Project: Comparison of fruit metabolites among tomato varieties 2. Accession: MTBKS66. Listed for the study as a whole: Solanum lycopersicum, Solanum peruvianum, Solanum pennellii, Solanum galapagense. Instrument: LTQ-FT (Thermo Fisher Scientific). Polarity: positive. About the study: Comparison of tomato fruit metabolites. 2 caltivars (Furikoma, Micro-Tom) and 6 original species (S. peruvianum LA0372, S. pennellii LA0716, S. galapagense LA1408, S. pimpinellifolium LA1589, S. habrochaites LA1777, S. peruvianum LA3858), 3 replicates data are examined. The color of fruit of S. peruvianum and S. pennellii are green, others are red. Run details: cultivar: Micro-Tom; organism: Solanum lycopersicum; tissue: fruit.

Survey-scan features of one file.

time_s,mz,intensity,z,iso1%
1173,976.524,5.7e4,-,-
1173,1495.793,3.4e4,-,-
1173,609.257,2.2e4,-,-
1174,1108.573,7.9e4,1,53
1174,964.162,4.7e4,-,-
1174,670.797,4.5e4,-,-
1174,436.859,4.4e4,-,-
1174,457.150,4.0e4,-,-
1174,940.462,3.5e4,-,-
1174,554.772,3.1e4,-,-
1174,294.265,3.0e4,-,-
1174,609.301,2.6e4,-,-
1174,455.859,2.5e4,-,-
1176,235.184,2.3e4,-,-
1178,1272.206,1.8e4,-,-
1180,367.161,7.9e4,-,-
1182,360.109,3.6e4,-,-
1182,580.152,2.9e4,-,-
1182,567.161,8.8e3,-,-
1184,521.131,5.9e4,-,-
1184,581.190,4.4e4,-,-
1184,828.441,3.5e4,-,-
1184,642.800,3.2e4,-,-
1184,266.233,3.0e4,-,-
1184,1102.707,1.8e4,-,-
1184,469.355,1.4e4,-,-
1186,376.043,2.4e4,-,-
1186,541.283,1.4e4,-,-
1186,379.035,7.3e3,-,-
1186,378.047,6.2e3,-,-
1188,551.142,6.6e4,1,30
1188,557.134,4.9e4,-,-
1188,810.399,1.7e4,-,-
1190,142.098,6.4e4,-,-
1190,473.196,2.8e4,-,-
1190,381.037,1.7e4,-,-
1190,551.132,7.7e3,-,-
1192,490.230,5.0e4,-,-
1192,235.179,3.0e4,-,-
1194,594.403,7.5e4,1,33
